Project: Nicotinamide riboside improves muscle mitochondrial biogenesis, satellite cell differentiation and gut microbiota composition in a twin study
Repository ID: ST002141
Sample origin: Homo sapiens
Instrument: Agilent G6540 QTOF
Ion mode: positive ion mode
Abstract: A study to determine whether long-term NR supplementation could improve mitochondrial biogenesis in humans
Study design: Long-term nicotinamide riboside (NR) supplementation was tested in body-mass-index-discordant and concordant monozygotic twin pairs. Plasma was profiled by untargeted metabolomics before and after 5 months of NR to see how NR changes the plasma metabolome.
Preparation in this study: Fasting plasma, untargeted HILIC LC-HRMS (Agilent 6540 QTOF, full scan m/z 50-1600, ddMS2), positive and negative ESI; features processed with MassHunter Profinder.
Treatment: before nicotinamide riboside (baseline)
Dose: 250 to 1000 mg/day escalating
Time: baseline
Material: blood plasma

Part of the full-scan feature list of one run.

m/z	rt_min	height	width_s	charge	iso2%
354.336	0.46	7.5e3	2	-	-
405.373	0.46	7.1e3	2	-	-
581.240	0.46	7.0e3	2	-	-
619.494	0.46	6.9e3	3	1	-
450.233	0.46	6.8e3	2	-	-
386.217	0.46	6.7e3	2	-	-
547.435	0.46	6.5e3	3	1	-
163.148	0.46	6.5e3	2	-	-
583.256	0.46	6.3e3	2	-	-
888.444	0.46	6.0e3	2	-	-
315.253	0.46	5.5e3	2	-	-
551.271	0.46	5.5e3	2	-	-
694.332	0.46	5.1e3	2	-	-
582.245	0.46	4.4e3	2	-	-
99.044	0.46	4.2e3	2	-	-
444.379	0.46	4.0e3	2	-	-
475.297	0.46	3.8e3	4	-	-
555.440	0.46	3.5e3	2	-	-
529.426	0.46	3.3e3	4	1	-
870.433	0.46	3.0e3	2	-	-
475.378	0.46	3.0e3	3	-	-
403.356	0.46	3.0e3	2	-	-
474.271	0.46	2.9e3	3	-	-
81.069	0.46	2.8e3	5	-	-
611.498	0.46	2.6e3	4	-	-
597.448	0.46	2.5e3	3	-	-
286.145	0.47	4.4e5	2	1	-
320.171	0.47	8.4e4	2	1	-
521.420	0.47	2.5e4	3	1	17
424.363	0.47	1.2e4	2	1	-
519.405	0.47	1.2e4	3	1	-
617.476	0.47	1.0e4	2	1	-
549.451	0.47	9.1e3	2	-	-
380.337	0.47	8.8e3	2	1	-
639.530	0.47	8.6e3	3	-	-
295.227	0.47	8.4e3	3	-	-
469.390	0.47	6.3e3	2	-	-
493.388	0.47	6.2e3	3	1	-
491.373	0.47	5.9e3	2	1	-
633.451	0.47	5.8e3	2	1	-
326.305	0.47	5.6e3	2	-	-
540.444	0.47	5.5e3	4	1	-
496.275	0.47	4.9e3	4	-	-
463.342	0.47	4.8e3	2	-	-
251.200	0.47	4.6e3	4	-	-
503.409	0.47	4.6e3	2	-	-
501.395	0.47	4.3e3	4	-	-
277.216	0.47	4.3e3	2	-	-
637.514	0.47	4.2e3	3	-	-
641.545	0.47	3.7e3	3	-	-
225.186	0.47	3.6e3	2	-	-
589.446	0.47	3.6e3	3	-	-
303.145	0.47	3.4e3	2	-	-
313.238	0.47	3.3e3	2	-	-
467.371	0.47	3.3e3	2	-	-
452.248	0.47	3.1e3	2	-	-
616.460	0.47	3.0e3	2	-	-
541.296	0.47	3.0e3	2	-	-
495.404	0.47	2.9e3	2	-	-
563.433	0.47	2.5e3	3	-	-
183.078	0.48	1.4e4	2	-	-
315.134	0.48	1.1e4	4	-	-
468.389	0.48	9.9e3	3	-	-
512.415	0.48	8.6e3	3	1	-
324.203	0.48	8.3e3	2	1	-
302.139	0.48	7.3e3	4	-	-
201.055	0.48	5.8e3	4	-	-
698.360	0.48	5.6e3	2	-	-
158.154	0.48	5.3e3	9	-	-
315.195	0.48	5.0e3	2	-	-
556.443	0.48	5.0e3	4	-	-
239.129	0.48	4.8e3	2	-	-
672.378	0.48	4.6e3	2	-	-
443.350	0.48	3.4e3	4	-	-
584.473	0.48	2.8e3	9	-	-
387.194	0.49	1.7e5	2	1	3
431.231	0.49	2.8e4	2	1	-
200.165	0.49	1.8e4	2	1	-
431.316	0.49	1.7e4	2	1	-
329.231	0.49	5.7e3	2	-	-
109.101	0.49	5.4e3	2	-	-
804.457	0.49	4.0e3	2	-	-
131.107	0.49	3.6e3	2	-	-
465.358	0.49	3.5e3	4	1	-
230.085	0.49	3.3e3	2	-	-
600.469	0.49	2.9e3	6	1	-
752.373	0.49	2.8e3	4	1	-
207.159	0.50	3.0e4	2	-	-
362.118	0.50	1.3e4	2	-	-
165.031	0.50	1.2e4	2	-	-
338.181	0.50	1.1e4	2	-	-
447.311	0.50	6.5e3	2	-	-
198.149	0.50	3.6e3	4	-	-
406.208	0.50	3.4e3	2	-	-
551.154	0.50	3.1e3	2	-	-
514.286	0.51	1.1e5	2	1	6
182.058	0.51	1.7e4	2	-	-
762.411	0.51	8.1e3	2	-	-
656.320	0.51	7.1e3	2	-	-
512.271	0.51	2.7e3	6	1	-
